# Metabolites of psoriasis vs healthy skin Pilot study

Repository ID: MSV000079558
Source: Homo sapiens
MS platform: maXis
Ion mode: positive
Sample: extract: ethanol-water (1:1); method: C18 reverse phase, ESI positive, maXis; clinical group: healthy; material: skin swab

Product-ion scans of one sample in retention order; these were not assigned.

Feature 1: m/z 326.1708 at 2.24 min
86.0954 95
115.0770 87
123.0418 130
163.1142 92
183.0965 89
184.1066 104
218.8144 87
233.1177 89
262.1549 114
269.0785 87
279.0864 107
280.1664 415
280.9793 99
288.0072 92
307.1227 115
309.2130 89
310.3047 105
326.1725 999

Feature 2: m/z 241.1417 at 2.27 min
100.0497 418
101.0584 472
109.0691 754
123.0785 400
145.0609 472
159.1073 718
165.0878 381
175.9583 409
177.0121 463
178.0928 581
182.0489 608
183.0615 490
197.1297 645
206.0667 454
222.0818 354
225.0840 500
225.1944 872
241.1397 999

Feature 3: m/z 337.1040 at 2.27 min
138.9892 448
161.1298 258
176.0665 304
178.0796 321
180.8332 488
181.1274 212
190.1024 281
209.0712 373
219.0144 253
220.9279 241
227.2125 321
235.0216 207
266.9825 356
272.0738 270
273.1077 316
295.1458 253
308.0396 299
337.1060 999

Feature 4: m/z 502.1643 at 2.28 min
118.0863 400
137.0611 999
179.0705 414
181.0485 348
185.0141 422
206.9781 333
218.0974 340
233.1450 333
238.0730 377
241.1431 452
256.0273 326
283.1737 562
285.1064 377
309.2200 452
323.0787 407
409.2134 422
423.1436 377
471.1082 377

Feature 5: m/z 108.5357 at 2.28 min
98.5118 999

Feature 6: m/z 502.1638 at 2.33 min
149.0631 760
195.1237 676
239.0863 746
241.1009 971
268.2346 999
269.1340 690
273.1932 774
274.9836 788
283.1227 690
292.2636 676
299.1552 661
314.8739 732
318.9791 676
412.1060 802
415.1140 774
424.1994 718
443.1381 732
471.1148 676

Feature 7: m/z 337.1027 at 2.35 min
109.1002 266
133.0173 262
165.0827 258
175.0944 231
179.0677 222
181.0497 253
188.0685 200
207.0238 386
209.1199 195
235.1343 191
293.0558 200
297.0202 155
303.1880 226
319.1635 231
321.1270 169
329.0915 209
335.1525 182
337.1043 999

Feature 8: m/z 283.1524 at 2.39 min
159.1099 388
181.1971 534
182.0517 560
203.0842 456
205.0294 620
205.1974 388
209.0397 405
244.1448 568
247.0702 612
247.1327 327
261.0682 534
265.1427 465
266.1452 370
267.0086 336
267.0768 560
267.1256 500
277.0445 646
283.1512 999

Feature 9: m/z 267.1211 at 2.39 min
95.0841 337
107.0522 348
147.0599 320
152.0729 320
157.0852 365
165.0854 348
175.1130 270
197.0361 404
199.0560 342
210.9150 270
213.1539 320
231.1244 320
233.1178 264
237.1171 253
243.0650 314
249.1062 253
265.1165 298
267.1237 999

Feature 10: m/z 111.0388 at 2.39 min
89.9618 187
96.0071 999
99.0164 577

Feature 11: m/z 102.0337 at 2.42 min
79.0129 867
88.0230 999
97.0305 915
100.0298 795

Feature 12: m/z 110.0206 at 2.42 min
87.0091 623
87.0796 376
88.0236 532
96.0079 999
97.0266 614
108.0232 440

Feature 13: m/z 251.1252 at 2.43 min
95.0860 319
123.0808 301
137.0997 385
169.1044 295
169.1250 211
173.0828 241
174.0885 247
177.0889 193
187.0586 349
187.0940 367
189.1252 301
204.0372 307
205.0152 138
209.1115 241
215.1308 180
216.1379 247
249.0333 283
251.1281 999

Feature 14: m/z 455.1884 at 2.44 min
124.0487 432
160.9936 458
204.0713 374
221.0935 419
228.1185 380
229.0743 425
239.0867 999
241.1417 567
243.0278 264
245.0806 271
251.1302 284
269.1112 322
309.1293 290
313.0282 258
320.0737 284
331.1661 342
363.0228 271
439.1174 406

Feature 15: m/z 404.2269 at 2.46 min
123.1141 507
145.0539 397
159.0648 389
176.1009 404
180.0669 367
189.1288 705
191.0384 345
191.1428 345
207.1392 800
208.0665 382
225.1461 999
297.0753 367
321.1666 389
341.1737 411
343.2147 411
385.2028 338
387.1985 426
397.1552 463

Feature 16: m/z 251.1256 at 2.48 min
101.0584 125
109.0712 112
111.0839 172
127.0715 143
131.0689 128
143.1066 107
186.0892 128
187.0613 123
187.0939 159
196.1358 125
197.1254 151
198.1175 175
199.0644 146
208.0865 154
215.1395 125
217.1444 177
232.1233 146
251.1279 999

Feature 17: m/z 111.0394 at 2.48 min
77.9983 848
91.0283 999
96.0110 999
111.0420 969

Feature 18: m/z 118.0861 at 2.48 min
116.9700 177
118.0856 999

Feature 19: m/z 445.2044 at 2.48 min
136.9554 249
165.1569 258
172.0538 297
175.1314 292
193.0907 258
194.0865 263
199.1158 322
211.1026 253
229.1164 258
248.1318 414
253.1030 288
265.1425 999
266.1481 395
267.1710 249
320.0416 249
327.2191 249
361.1389 361
393.2426 253

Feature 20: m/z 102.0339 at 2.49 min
84.9611 329
88.0236 999
97.0266 506

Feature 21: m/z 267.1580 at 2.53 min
94.0267 322
97.0383 272
98.9768 300
149.0579 259
152.0729 236
155.0834 250
173.0592 286
173.0932 250
175.1524 291
191.1839 304
195.0793 254
203.0927 259
205.0949 241
213.1111 300
245.0277 241
245.0837 254
251.0829 254
267.1584 999

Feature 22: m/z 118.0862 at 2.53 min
106.0098 33
118.0862 999

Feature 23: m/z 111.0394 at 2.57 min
87.0040 999
90.0052 595
99.0170 820
100.0338 654

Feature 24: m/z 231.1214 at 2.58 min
85.0674 500
95.0822 409
121.1061 718
151.0744 400
153.0970 545
155.0686 563
161.0971 536
175.0946 545
184.1661 363
195.1405 418
196.1359 490
199.0617 636
213.1469 372
214.1203 536
215.1221 490
220.0838 599
223.1319 736
231.1222 999

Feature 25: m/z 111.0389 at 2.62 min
77.3396 28
88.0208 272
90.5246 347
96.0110 310
96.5103 314
98.5131 999
99.4620 427
107.5155 436
108.5367 244
109.0110 291

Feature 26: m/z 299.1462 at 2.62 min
133.0573 425
141.0570 477
149.0628 567
187.0804 492
189.0515 477
193.1378 999
199.0757 507
203.0738 492
206.1440 418
225.1110 619
227.1048 425
240.0834 485
240.1296 432
247.0234 447
257.0718 440
265.1424 716
280.1137 515
299.1432 485

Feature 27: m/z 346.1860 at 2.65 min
104.0723 542
125.1026 677
133.0633 567
145.0504 491
173.0984 491
180.1442 533
193.0438 669
199.0083 533
211.0738 610
215.0870 517
220.0703 610
254.1034 635
257.1164 500
258.0832 559
259.1701 550
289.1149 567
303.0256 576
311.1844 999

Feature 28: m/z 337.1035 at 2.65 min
133.0473 562
141.0570 609
158.1034 448
180.0695 448
181.0552 609
193.0825 574
228.1966 758
240.1049 425
241.0330 436
250.0885 666
255.1184 700
263.0667 678
292.0598 597
301.2046 448
318.0496 494
319.2100 482
321.1700 471
337.1037 999

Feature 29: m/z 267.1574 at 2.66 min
89.0627 219
95.0880 202
100.9745 246
105.0745 250
113.0558 195
115.0486 222
133.0840 219
152.0558 226
173.1351 205
189.0869 192
192.0094 198
204.0791 339
206.0925 192
209.0138 308
233.1512 212
249.1163 301
265.1440 308
267.1577 999

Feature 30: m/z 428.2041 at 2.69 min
104.1088 307
151.1137 174
155.0711 174
165.0930 348
169.0501 202
184.0743 388
191.0850 205
202.0289 183
213.0539 189
225.1080 189
227.1245 177
245.1398 211
251.1250 245
288.0748 174
296.0756 180
412.1990 183
426.2657 183
428.2009 999

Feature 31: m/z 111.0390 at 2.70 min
78.0036 529
87.0035 389
93.9881 566
97.0266 213
99.0131 999

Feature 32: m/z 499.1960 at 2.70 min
116.1159 322
137.0573 481
181.0516 999
227.1288 354
233.0753 245
257.1380 395
269.1341 272
271.1035 254
283.1567 309
291.0720 272
298.1590 331
328.2016 345
344.2024 254
375.2599 295
398.1541 250
402.1028 254
424.7525 245
499.1989 677

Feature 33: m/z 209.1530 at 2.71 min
79.0642 772
109.1023 455
115.0835 633
125.0982 999
133.0977 455
149.0624 425
149.0944 435
151.1159 386
153.0871 376
162.0345 356
173.0121 554
175.0919 356
177.0571 653
182.0678 524
187.0640 524
193.1571 435
197.0864 673
209.1502 910

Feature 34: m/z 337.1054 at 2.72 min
112.0835 402
139.0502 424
164.1162 518
179.1557 417
191.1125 410
206.1639 338
227.1737 525
235.1101 388
237.1171 323
241.0793 489
251.1227 604
265.1440 402
301.1943 302
305.1089 323
306.0750 481
319.1828 338
327.0897 273
337.1071 999

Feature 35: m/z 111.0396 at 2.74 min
78.0019 661
87.0054 802
88.0059 971
96.0130 689
99.0105 999

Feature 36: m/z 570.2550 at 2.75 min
167.0657 198
181.0499 999
189.0881 200
199.0598 215
219.1015 821
220.1044 206
246.1119 177
248.7919 183
249.1087 192
250.1169 309
319.1151 240
320.1129 175
323.1433 323
339.1815 235
343.0997 323
355.1573 175
395.1768 189
474.1230 206

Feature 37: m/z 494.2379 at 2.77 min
97.0286 514
186.0730 492
211.0730 816
213.0424 676
239.0848 727
251.1348 573
253.0870 529
257.1368 816
258.1440 448
267.1605 720
277.1245 999
280.1389 529
295.1341 485
297.1522 955
298.1641 558
303.0984 500
341.1187 463
418.2958 551

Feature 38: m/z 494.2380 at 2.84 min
145.0490 999
153.0502 516
155.0686 583
167.0477 608
169.0552 608
181.0470 658
210.1563 533
225.0871 491
237.1222 649
248.0993 558
253.1030 558
277.1118 899
279.1540 491
295.1369 682
297.1390 516
307.1083 533
313.1474 691
412.1586 508

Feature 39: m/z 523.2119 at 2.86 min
113.0220 74
129.0556 72
169.0459 166
179.0598 90
181.0523 132
211.1772 79
219.1017 259
220.0671 617
237.0986 74
238.0796 195
239.0816 136
281.1359 73
307.1106 999
307.1482 153
308.1105 110
327.1744 78
476.1506 97
505.3227 77

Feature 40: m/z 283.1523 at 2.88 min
107.0831 563
127.0782 490
127.1096 445
141.0594 645
157.0429 500
162.1004 472
167.0349 699
193.0853 635
239.0004 436
240.0957 518
247.1359 672
253.1568 554
256.8169 554
264.1421 490
265.1409 999
267.1696 826
269.1309 472
273.0553 590

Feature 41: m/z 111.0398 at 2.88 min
87.0068 999
97.0286 393
98.9512 107
99.0124 919
101.0664 186

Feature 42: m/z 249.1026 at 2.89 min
101.0584 459
106.0222 783
130.0717 999
157.0500 756
167.9766 945
170.0726 540
175.0604 634
187.1130 662
189.0925 581
190.0806 837
197.1534 216
206.0983 850
227.0629 810
231.1340 203
233.1543 418

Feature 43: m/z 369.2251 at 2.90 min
86.0955 198
93.0711 242
105.0684 212
110.0680 183
121.0405 268
167.0658 186
181.0634 287
209.0829 205
209.1589 421
236.1390 421
275.0695 268
281.1795 201
299.2227 220
321.0954 242
351.2271 414
352.2151 201
367.2055 667
369.2237 999

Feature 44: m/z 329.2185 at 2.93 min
137.0585 262
137.0981 270
147.0816 311
149.0596 365
151.0410 425
151.0792 300
155.0760 239
155.1051 357
163.9940 251
195.0849 239
216.9921 251
251.0892 243
275.1996 262
311.0862 258
312.1881 243
313.1418 258
327.1760 319
329.2191 999

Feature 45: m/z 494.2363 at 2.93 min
133.0702 350
163.0635 391
181.0519 999
211.0806 614
233.0894 461
236.1568 339
237.0903 508
253.1156 666
261.1068 374
262.1357 345
267.1566 689
268.1580 386
279.1418 654
297.1478 777
343.0970 380
477.2489 374
491.1989 374
492.3274 362

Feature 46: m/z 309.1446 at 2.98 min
99.0427 157
99.0857 146
139.0457 143
139.1112 134
151.1160 132
159.0849 139
182.0530 130
198.0673 146
231.1734 130
249.1289 141
258.9783 136
263.0991 190
271.1501 136
291.1324 197
292.0973 136
307.1522 213
307.1798 153
309.1452 999

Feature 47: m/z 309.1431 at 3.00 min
113.0600 125
121.0338 117
139.0759 114
173.0043 121
182.0570 119
183.1046 204
185.0655 104
191.0767 115
205.1746 142
211.0766 110
211.1777 106
231.0765 106
251.1207 104
253.0618 102
297.0957 127
307.1490 185
307.1929 146
309.1474 999

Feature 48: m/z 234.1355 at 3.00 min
93.0691 251
95.0841 301
97.0246 324
98.9768 287
106.0713 260
123.0801 602
123.1139 329
151.0775 675
152.0802 319
169.0859 310
173.0770 278
184.0905 347
191.0712 265
197.1184 379
202.0627 424
211.0737 260
217.1090 999
217.1444 255

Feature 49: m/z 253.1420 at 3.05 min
101.0624 272
109.0608 400
111.1154 355
125.1027 366
135.1190 289
147.0840 322
150.1034 333
178.0479 377
178.0930 311
189.1307 405
194.1281 300
205.0835 266
210.1535 366
219.0998 322
222.0256 266
235.1448 328
237.1140 328
253.1422 999

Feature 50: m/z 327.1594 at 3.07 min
124.0465 328
137.0611 788
141.0924 328
143.0853 338
157.0603 291
163.0747 403
163.1042 417
225.0931 328
237.0912 361
245.0589 286
267.2621 286
283.3503 305
291.1923 394
295.2040 291
311.1318 394
311.1809 333
325.1650 310
327.1561 999

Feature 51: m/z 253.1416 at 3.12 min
87.0480 211
107.0789 169
121.0754 162
125.1071 165
135.0774 185
137.0950 188
165.0930 143
173.0984 156
179.1051 133
181.1248 178
183.1154 143
194.0311 217
209.0799 136
218.1181 182
224.0950 156
235.1223 146
235.1558 156
253.1426 999

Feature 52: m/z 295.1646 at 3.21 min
99.0876 292
121.0364 536
121.0579 279
133.0656 297
139.0490 315
139.1088 270
157.0902 301
159.0522 274
173.1037 347
177.0677 283
187.1048 297
199.0812 315
213.1264 301
238.1221 261
277.1573 338
277.1872 292
278.1590 279
295.1624 999

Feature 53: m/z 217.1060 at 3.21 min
89.0608 278
97.1030 318
111.0438 377
125.0960 311
125.9802 271
137.0611 450
157.0952 245
160.0918 258
173.0828 357
181.1238 344
183.0562 364
183.1020 265
193.0425 404
200.2020 278
201.1114 364
208.0033 410
208.0823 377
217.1075 999

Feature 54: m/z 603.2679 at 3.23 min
167.0760 189
181.0473 70
205.0857 123
227.0579 365
227.0929 74
228.0656 94
245.0699 288
246.0727 122
263.0829 351
308.1550 98
359.1923 78
361.1217 77
415.1631 999
416.1661 396
417.1692 70
419.1500 112
433.1663 103
504.1707 92

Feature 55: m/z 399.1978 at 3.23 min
131.0894 120
147.1178 155
151.0793 120
151.1062 137
171.0462 116
190.1080 130
208.0865 139
211.0941 999
212.0976 232
227.1258 135
247.0921 120
282.0702 130
319.2243 130
323.0575 116
330.1091 159
362.2052 116
364.2284 130
397.2185 208

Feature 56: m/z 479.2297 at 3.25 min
95.0473 254
107.0490 999
133.0627 364
137.0624 480
147.0805 251
151.0768 233
187.1118 353
251.0902 226
271.1078 222
281.1516 434
282.1606 388
299.1626 332
302.1058 297
305.1541 417
323.1575 307
365.2078 222
379.1169 233
389.1182 233

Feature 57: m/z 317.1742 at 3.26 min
93.0922 177
107.0487 999
122.0706 208
134.0674 191
137.0950 157
149.0558 188
187.1087 277
207.1413 157
208.1439 157
224.0683 168
234.9517 171
281.1598 394
283.1581 163
285.2408 214
286.1413 205
299.1535 174
301.1081 228
315.0892 371

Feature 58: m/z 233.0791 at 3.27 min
125.0671 56
129.0580 44
137.0252 44
147.0455 45
153.0896 49
163.1194 51
169.0863 77
171.0488 49
172.9887 51
173.0778 76
176.0851 46
195.0683 53
199.1122 46
209.0943 51
215.0317 49
217.1058 194
221.0906 45
233.0799 999

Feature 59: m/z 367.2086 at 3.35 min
111.0839 219
125.0937 219
127.0468 215
133.0647 242
151.0718 202
179.0439 232
205.1574 182
233.1784 188
235.1185 219
236.1384 212
251.1269 192
255.0739 235
311.1703 185
334.6506 192
349.2038 357
350.2012 202
365.1915 478
367.2107 999

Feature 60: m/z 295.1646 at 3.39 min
85.0658 136
121.0390 154
122.0453 138
123.0388 151
129.0556 131
132.0859 146
137.0965 206
143.1090 156
145.1047 151
199.0811 148
199.1064 148
225.0959 169
251.0954 138
267.1547 169
277.1565 591
277.1847 148
279.1561 242
295.1653 999

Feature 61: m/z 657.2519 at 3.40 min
133.0656 198
181.0493 999
181.0953 188
181.1194 184
185.0763 191
199.0577 390
200.0753 184
204.9525 195
233.0813 184
234.0839 290
237.0894 223
309.1221 276
320.1482 234
343.1042 344
387.1636 195
422.1954 195
425.1825 202
446.2023 241

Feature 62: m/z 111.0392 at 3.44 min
86.9980 488
88.0224 999
109.0359 448

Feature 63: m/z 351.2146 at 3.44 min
130.0806 199
170.1012 188
181.0847 235
190.0724 178
224.0534 224
225.0723 260
225.1349 242
235.0930 181
310.1263 228
315.0786 228
331.1615 192
332.2259 206
333.1070 181
333.1988 199
335.0873 195
337.2211 206
349.2231 228
351.2138 999

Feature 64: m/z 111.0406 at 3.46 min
82.0743 312
87.0044 717
96.0071 41
99.0130 999
100.0298 302
111.0420 292

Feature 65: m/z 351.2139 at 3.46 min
144.0810 149
152.1072 147
167.1068 137
171.1190 147
189.1143 151
195.1182 128
249.1117 151
249.1431 180
251.1302 130
267.1678 125
270.1721 128
294.0642 199
313.0880 166
318.7449 135
332.2331 128
333.1733 149
336.1835 137
351.2154 999

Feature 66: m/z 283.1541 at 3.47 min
81.0725 186
127.0804 245
138.0580 231
163.1186 189
167.0631 182
171.1186 242
175.0683 231
187.1103 182
198.0336 231
227.0269 182
227.1334 182
233.0541 200
239.1509 210
249.1620 200
265.1445 182
266.1420 231
272.0837 182
283.1512 999

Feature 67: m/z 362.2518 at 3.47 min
101.0604 400
107.0604 406
109.1023 460
125.0958 453
127.1096 413
137.0578 393
147.0503 386
165.1313 480
167.0715 446
186.1181 460
194.1392 446
209.1478 446
231.1763 393
237.1507 426
249.1055 553
302.1230 400
309.2132 486
327.2151 999

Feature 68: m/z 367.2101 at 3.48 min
141.0522 202
141.0971 198
155.0661 212
167.1077 233
183.0976 198
219.1057 205
251.1225 999
279.1065 254
289.1589 216
293.1348 226
293.1799 240
301.0080 237
309.0384 310
309.1724 404
331.2012 198
339.1827 202
365.1980 505
367.2090 975

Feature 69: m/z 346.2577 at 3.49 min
95.0880 612
125.0982 576
131.0917 657
143.1075 702
160.8095 594
187.1184 558
208.1238 531
209.1000 567
211.1333 567
226.2697 558
233.1937 567
275.1946 666
293.2119 828
307.8200 648
311.2205 999
314.1041 531
327.2299 531
330.1709 567

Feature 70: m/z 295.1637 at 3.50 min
79.0535 264
95.0860 409
101.0584 267
125.0937 271
131.9694 245
145.0681 252
159.0526 442
160.0616 230
181.0873 252
215.0957 312
241.0576 252
247.1045 234
266.9858 267
267.0638 256
275.1451 252
277.1561 449
279.1208 252
295.1659 999

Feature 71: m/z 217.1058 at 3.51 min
109.0961 119
111.0420 229
141.0971 202
151.0768 197
153.0844 220
155.0685 188
173.0816 289
183.0992 133
183.1450 220
184.0743 330
217.1038 999

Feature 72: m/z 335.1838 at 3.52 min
89.0646 208
103.0728 185
147.1033 178
150.0693 201
151.0939 175
159.0797 256
161.0339 208
167.0697 276
168.0744 182
173.1246 282
185.0466 169
189.0514 162
275.0825 185
298.1383 156
301.1942 162
319.2916 224
333.1678 188
335.1827 999

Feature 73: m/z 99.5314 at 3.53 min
88.0226 554
90.5207 770
99.5293 999

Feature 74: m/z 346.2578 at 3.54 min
97.0990 479
99.0440 627
127.0714 561
143.1113 487
153.0845 471
165.0955 595
191.1069 471
198.1370 479
210.1360 627
217.1004 619
223.1305 462
247.1294 578
253.1471 471
269.0752 537
293.2130 999
302.9493 694
306.0749 644
311.2267 793
